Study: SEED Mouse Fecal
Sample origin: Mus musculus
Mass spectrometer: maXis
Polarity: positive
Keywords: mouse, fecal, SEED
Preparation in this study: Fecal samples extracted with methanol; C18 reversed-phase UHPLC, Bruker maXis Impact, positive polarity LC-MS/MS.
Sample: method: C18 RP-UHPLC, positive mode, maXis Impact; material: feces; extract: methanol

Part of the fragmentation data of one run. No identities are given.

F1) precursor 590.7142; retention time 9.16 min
strong (>30%): 590.712
medium (5-30%): 587.866 588.116 588.367
weak (<5%): 123.039 133.085 142.935 177.084 181.080 184.886 195.094 197.073 209.074 223.089 252.870 327.131 389.236 447.285 529.452 577.363 587.456 587.539 588.450 588.614 588.870 589.116

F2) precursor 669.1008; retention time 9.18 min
strong (>30%): 669.100
weak (<5%): 117.091 123.039 158.963 177.085 195.099 197.075 200.950 209.075 226.947 237.103 311.144 447.273 622.051 622.380 657.415 657.664 657.914 666.080 666.406 666.738 667.073 667.438

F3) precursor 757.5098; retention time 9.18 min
strong (>30%): 757.509
weak (<5%): 698.123 698.450 712.791 713.134 732.136 732.473 732.807

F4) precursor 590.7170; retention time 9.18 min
strong (>30%): 590.717
medium (5-30%): 587.870 588.121 588.372 588.621
weak (<5%): 123.041 137.055 142.935 165.050 181.081 184.886 193.081 237.104 252.873 255.116 264.265 293.133 295.146 311.143 320.863 329.151 389.243 447.294 529.448 587.472 587.538 588.458 588.868

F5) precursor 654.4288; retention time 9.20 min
strong (>30%): 654.428
weak (<5%): 123.041 137.056 177.109 181.083 184.888 197.075 209.075 221.114 295.148 361.186 512.324 621.412 635.084 635.408 635.657 635.911 636.152 651.408 651.739 652.397 652.726

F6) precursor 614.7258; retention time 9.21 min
strong (>30%): 614.727
weak (<5%): 117.088 123.042 137.055 163.072 177.089 181.081 195.096 197.078 211.088 223.094 237.106 239.126 253.100 253.136 325.161 329.156 341.150 346.785 369.178 590.725 591.057 591.390 592.695 595.391 595.726 598.872 599.123 611.389 612.386 612.900

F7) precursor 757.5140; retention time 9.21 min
strong (>30%): 757.513
medium (5-30%): 732.141 732.477 732.811 733.144
weak (<5%): 117.091 123.041 137.057 179.068 181.083 651.422 702.138 712.800 713.468 733.476 733.813 738.225 738.721 753.794 754.468 755.458

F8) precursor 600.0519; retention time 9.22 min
strong (>30%): 600.052
weak (<5%): 121.061 123.041 153.050 179.067 181.081 184.888 193.085 195.097 197.074 200.951 235.126 238.110 253.105 255.115 284.815 295.154 337.163 447.283 576.042 576.376 580.715 581.051 588.143 597.315 598.312

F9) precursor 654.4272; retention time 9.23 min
strong (>30%): 654.427
medium (5-30%): 635.654
weak (<5%): 123.040 181.081 184.886 195.097 223.094 237.108 447.286 563.357 635.402 635.902 636.151 636.403 651.409 652.067 652.402 652.740

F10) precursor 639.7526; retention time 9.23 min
strong (>30%): 639.751
weak (<5%): 81.030 123.040 137.056 177.085 197.074 200.951 223.092 251.124 277.140 283.258 311.289 447.288 624.395 624.649 624.897 625.148 635.653 635.904 636.152 636.404 636.655 636.731 637.061 637.394

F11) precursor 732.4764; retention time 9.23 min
strong (>30%): 732.475
weak (<5%): 133.086 137.055 673.120 683.445 684.107 716.201 729.454 729.789 730.120 730.453 730.786

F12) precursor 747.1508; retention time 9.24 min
strong (>30%): 747.150
weak (<5%): 133.085 195.097 200.950 226.950 235.131 237.109 336.923 385.271 505.333 563.370 687.786 703.123 726.956 727.204 727.464 727.712 732.142 732.473 743.490 744.127 744.461 744.797

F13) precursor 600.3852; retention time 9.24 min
strong (>30%): 600.385
medium (5-30%): 181.082 197.076 598.876
weak (<5%): 123.041 137.056 158.962 165.049 179.064 191.065 193.080 195.096 200.952 209.076 211.091 226.953 237.107 255.115 277.138 279.149 283.115 295.147 576.041 576.380 576.713 597.318 597.371 597.450 598.395

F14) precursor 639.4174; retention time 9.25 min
strong (>30%): 639.417
medium (5-30%): 635.904
weak (<5%): 117.091 123.041 195.099 197.076 267.117 311.291 389.245 624.395 624.647 624.895 625.148 635.652 636.153 636.406 636.659 636.718 637.059 637.397

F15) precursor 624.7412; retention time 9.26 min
strong (>30%): 622.024 624.740
medium (5-30%): 477.985 540.001 623.028
weak (<5%): 393.967 558.010

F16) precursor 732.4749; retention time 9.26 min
strong (>30%): 732.474
weak (<5%): 123.038 197.076 211.091 226.950 685.762 688.447 715.948 716.200 716.461 716.700 716.950 729.455 729.785 730.125 730.451 730.783

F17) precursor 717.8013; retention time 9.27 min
strong (>30%): 717.799
weak (<5%): 123.042 181.083 184.069 389.228 669.103 705.192 714.436 714.779 715.107 715.446 715.542 715.785 715.951 716.093 716.201

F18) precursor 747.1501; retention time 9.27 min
strong (>30%): 747.151
medium (5-30%): 703.126
weak (<5%): 117.091 123.040 181.081 195.097 197.076 200.951 226.951 237.106 255.117 279.267 311.148 336.924 385.270 386.270 688.457 688.779 702.789 703.458 703.788 704.130 715.954 716.205 726.957 727.201 727.462 743.481 743.991 744.126 744.475 744.785 745.113 745.384 745.447

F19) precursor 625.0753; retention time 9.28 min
strong (>30%): 622.023 625.075
medium (5-30%): 477.983 540.000 558.012 623.026
weak (<5%): 475.989

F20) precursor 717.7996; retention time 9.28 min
strong (>30%): 717.798
weak (<5%): 123.040 200.949 310.928 705.188 705.445 714.772 715.112 715.442 715.767 715.947 716.108 716.200

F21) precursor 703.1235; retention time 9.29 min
strong (>30%): 703.123
weak (<5%): 195.095 209.076 226.948 624.738 648.098 654.429 654.760 683.175 683.438 699.463 700.101 700.431 700.770 701.093 701.403 701.537

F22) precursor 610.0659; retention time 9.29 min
strong (>30%): 610.064
medium (5-30%): 200.949
weak (<5%): 117.090 123.040 137.057 165.050 181.081 184.886 193.082 197.076 209.076 211.091 237.102 251.121 295.117 325.159 389.246 435.256 491.305 591.375 607.374 607.707 608.386

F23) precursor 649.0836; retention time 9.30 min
strong (>30%): 624.741 625.073 649.081
medium (5-30%): 264.266 625.409 625.744 646.406 646.658
weak (<5%): 123.040 137.055 181.081 195.098 197.077 282.275 447.293 613.387 613.635 613.888 614.139 626.075 629.408 629.752 635.398 635.654 635.901 646.503 646.911 647.165 647.404 647.492

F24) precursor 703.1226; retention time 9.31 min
strong (>30%): 703.122
weak (<5%): 123.040 137.057 158.963 226.948 648.103 648.429 648.762 682.930 683.181 683.429 683.681 683.938 700.098 700.434 700.766 701.105 701.434 701.554

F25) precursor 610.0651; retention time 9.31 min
strong (>30%): 610.064
medium (5-30%): 200.950
weak (<5%): 123.041 137.055 181.081 209.077 223.088 255.117 389.248 505.333 591.374 591.638 591.877 608.042

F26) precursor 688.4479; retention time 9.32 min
strong (>30%): 688.447
weak (<5%): 123.040 137.054 184.068 255.120 329.154 639.745 669.104 671.924 672.177 672.423 672.682 672.924 685.423 685.755 686.096 686.421 686.754

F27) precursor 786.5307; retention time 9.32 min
strong (>30%): 786.530
weak (<5%): 732.138 732.469 766.160 766.495 766.833

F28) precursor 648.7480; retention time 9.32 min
strong (>30%): 648.746
medium (5-30%): 624.739 625.072 625.407 646.657
weak (<5%): 123.041 181.080 184.887 197.077 209.072 211.092 237.102 255.118 264.264 329.150 595.390 613.638 613.885 625.743 626.081 626.729 629.414 629.745 630.079 635.645 645.501 646.415 646.502 646.906

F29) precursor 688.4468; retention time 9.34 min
strong (>30%): 688.446
weak (<5%): 117.090 123.040 137.056 181.082 671.921 672.173 672.421 672.673 673.167 685.426 685.755 686.090 686.430

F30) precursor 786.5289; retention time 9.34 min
strong (>30%): 786.529
weak (<5%): 766.161 766.493 766.830 767.164 782.842

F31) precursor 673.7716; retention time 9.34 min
strong (>30%): 673.771
medium (5-30%): 671.924 672.173
weak (<5%): 123.039 137.055 175.132 184.887 195.095 197.076 200.949 237.105 253.101 255.118 619.729 660.913 661.170 661.414 670.604 670.750 670.951 671.085 671.420 671.506 671.742

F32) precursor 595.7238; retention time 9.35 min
strong (>30%): 595.723
weak (<5%): 123.040 133.085 137.055 142.937 181.080 183.061 184.885 197.078 200.948 221.112 223.090 237.109 251.123 252.874 253.135 255.116 264.266 279.119 295.150 305.132 309.167 312.322 320.858 351.177 580.613 580.873 591.880 592.125 592.390 592.867 593.346

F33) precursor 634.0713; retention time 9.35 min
strong (>30%): 634.071
medium (5-30%): 610.064 610.397 610.735
weak (<5%): 123.040 158.960 193.080 197.076 226.872 226.948 237.102 294.861 329.150 362.848 602.632 602.881 612.051 612.388 613.640 613.889 614.398 615.079 631.313 631.388 631.477 631.647 631.892 632.146

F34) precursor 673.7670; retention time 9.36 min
strong (>30%): 673.766
medium (5-30%): 671.917 672.169
weak (<5%): 123.040 137.054 195.096 197.073 200.948 295.148 329.150 660.911 661.159 661.413 670.437 670.741 671.077 671.343 671.413 671.506 671.734 672.077

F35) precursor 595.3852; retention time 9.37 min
strong (>30%): 595.384
medium (5-30%): 591.872 592.120
weak (<5%): 123.039 137.054 164.918 177.084 179.064 181.080 184.884 193.081 211.089 221.108 226.949 235.124 237.105 252.870 264.271 291.148 307.145 311.292 320.856 389.244 447.289 580.358 580.612 580.860 581.113 591.624 592.371 592.628 593.341 593.383

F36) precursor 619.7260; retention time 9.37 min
strong (>30%): 539.996 619.726
medium (5-30%): 393.964 455.981 475.984 477.981 558.006 595.384 595.717
weak (<5%): 123.040 181.080 193.079 269.930 287.941 289.936 311.938 331.948 349.955 351.951 395.960 413.968 415.965 457.974 478.978 541.001 596.054 600.056 600.387 602.627 617.473

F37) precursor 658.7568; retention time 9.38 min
strong (>30%): 658.756
weak (<5%): 123.039 137.055 175.131 177.083 195.094 226.947 237.104 329.150 610.062 638.902 639.150 639.395 639.745 656.065 656.403 656.739 657.066

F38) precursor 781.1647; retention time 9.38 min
strong (>30%): 781.164
weak (<5%): 117.088 123.039 181.081 197.073 721.797 722.132 722.467 732.143 734.451 736.803 737.136 737.471 766.159 766.491 778.146 778.464 778.557 778.819 779.008 779.124 779.498

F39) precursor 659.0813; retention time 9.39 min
strong (>30%): 659.081
weak (<5%): 123.036 137.051 144.071 197.072 209.072 237.102 252.865 349.170 638.884 639.143 639.397 639.643 639.732 656.058 656.408 656.729 656.879 657.353 657.492

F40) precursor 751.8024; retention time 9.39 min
strong (>30%): 751.803
weak (<5%): 181.077 697.432 702.772 703.103 703.442 748.779 749.115 749.452 749.783 749.979
